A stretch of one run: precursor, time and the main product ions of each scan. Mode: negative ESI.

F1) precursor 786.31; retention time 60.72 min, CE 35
Product m/z  intensity
254.27  23
272.20  40
288.22  39
306.15  447
315.29  136
560.36  131
618.26  27
636.26  999
722.38  27
754.18  216
768.30  21

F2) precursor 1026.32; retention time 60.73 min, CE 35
Product m/z  intensity
639.24  31
716.32  35
734.37  50
735.34  20
750.24  125
751.25  45
768.27  999
769.35  404
982.40  63
983.34  43
1008.31  45
1009.41  33

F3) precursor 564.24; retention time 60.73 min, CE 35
Product m/z  intensity
167.02  49
179.07  106
210.25  121
228.04  48
254.12  765
269.01  400
270.15  800
272.18  999
277.56  30
287.88  35
290.29  28
291.25  457
303.97  51
306.09  455
334.01  39
342.41  43
352.17  73
360.29  40
384.30  46
387.30  67
402.39  29
420.15  33
432.04  171
435.30  156
443.55  87
486.44  187
494.35  39
502.48  64
512.40  56
519.23  45
520.34  413
528.49  33
530.32  35
532.46  33
534.04  35
546.25  667

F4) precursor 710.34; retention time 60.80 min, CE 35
Product m/z  intensity
271.81  29
286.78  25
288.26  67
293.36  50
306.13  999
343.26  33
371.30  59
378.83  47
380.39  23
405.38  22
411.58  23
461.96  67
507.14  78
516.61  30
538.15  37
567.18  28
598.24  64
603.24  58
604.43  32
622.67  34
630.34  25
648.41  28
663.73  49
666.28  269
673.26  26
680.40  21
681.41  32
687.11  21
687.87  57
691.33  93
692.34  134
710.68  85

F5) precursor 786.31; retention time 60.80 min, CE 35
Product m/z  intensity
254.22  23
272.12  46
288.16  25
306.16  468
315.24  151
560.42  169
618.48  35
622.35  21
636.27  999
754.22  210
768.29  46

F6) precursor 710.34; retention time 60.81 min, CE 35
Product m/z  intensity
264.20  130
269.28  100
296.03  105
306.03  537
375.35  107
391.12  110
399.49  123
417.24  61
419.23  78
433.51  113
469.42  182
487.25  64
506.60  175
507.51  448
511.40  65
531.33  150
538.70  76
547.14  119
553.40  205
582.19  194
605.50  125
615.29  218
619.25  67
650.60  101
665.30  304
667.46  999
669.19  85
675.05  496
678.21  251
680.15  118
681.28  157
685.37  85
688.97  448
692.47  152
693.37  436
694.02  83

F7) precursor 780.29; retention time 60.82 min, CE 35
Product m/z  intensity
254.14  102
272.07  37
279.27  30
288.11  79
306.17  58
323.19  77
341.03  81
357.10  49
375.24  311
390.35  38
407.84  34
408.59  40
426.31  31
434.18  82
442.33  132
452.35  163
468.31  47
470.26  110
486.27  381
504.26  693
520.35  66
521.29  44
522.40  40
617.48  36
633.67  40
650.77  34
651.44  182
684.43  100
702.34  103
718.23  63
728.38  205
734.35  33
736.37  106
744.45  76
746.44  147
762.41  999

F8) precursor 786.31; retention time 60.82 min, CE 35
Product m/z  intensity
254.20  44
272.26  45
288.20  28
306.19  702
307.23  166
315.31  182
316.27  49
560.39  108
561.39  82
604.48  34
618.42  29
622.19  21
636.28  999
637.37  536
722.27  38
754.27  175
755.23  65
768.17  32
769.13  27

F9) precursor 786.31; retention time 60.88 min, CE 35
Product m/z  intensity
254.22  51
272.13  24
288.21  62
306.09  556
315.22  206
560.34  189
604.21  38
618.34  27
622.15  30
636.28  999
754.23  259
768.34  25

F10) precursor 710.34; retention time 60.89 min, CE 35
Product m/z  intensity
247.91  39
306.26  999
308.37  42
310.24  35
361.11  53
379.00  58
416.86  38
452.22  36
461.44  368
482.05  108
502.55  68
509.04  57
512.22  131
528.36  117
547.28  52
563.76  31
583.66  42
594.66  114
595.67  85
607.45  88
614.29  36
630.56  44
638.44  143
644.63  43
648.88  88
656.41  29
666.49  198
675.34  51
678.23  101
678.97  46
680.35  82
688.68  285
689.79  90
691.02  90
692.37  478
693.34  47

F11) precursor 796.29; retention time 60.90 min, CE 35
Product m/z  intensity
254.07  53
323.11  25
383.16  28
408.39  29
417.18  22
442.10  32
452.15  37
470.17  47
486.35  79
504.15  72
505.30  21
506.36  23
538.30  26
580.21  36
598.46  22
649.40  27
666.70  40
667.37  169
670.09  21
709.47  38
734.34  116
752.45  47
759.84  22
760.53  42
762.34  21
778.20  999

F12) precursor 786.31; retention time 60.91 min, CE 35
Product m/z  intensity
254.24  73
272.15  31
288.07  54
306.23  569
307.17  224
315.24  124
316.27  69
457.42  41
560.43  25
561.38  157
605.42  56
618.52  35
636.30  331
637.30  999
695.51  20
737.09  33
743.65  24
754.12  73
755.24  155

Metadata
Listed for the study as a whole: Petroselinum crispum, blank sample
Acquired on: LTQ-FT (Thermo Fisher Scientific)
Run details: organism: Petroselinum crispum; cultivar: Paramount; treatment: cultivation shelf grown; tissue: root
Study: LC-MS analysis of parsley
Repository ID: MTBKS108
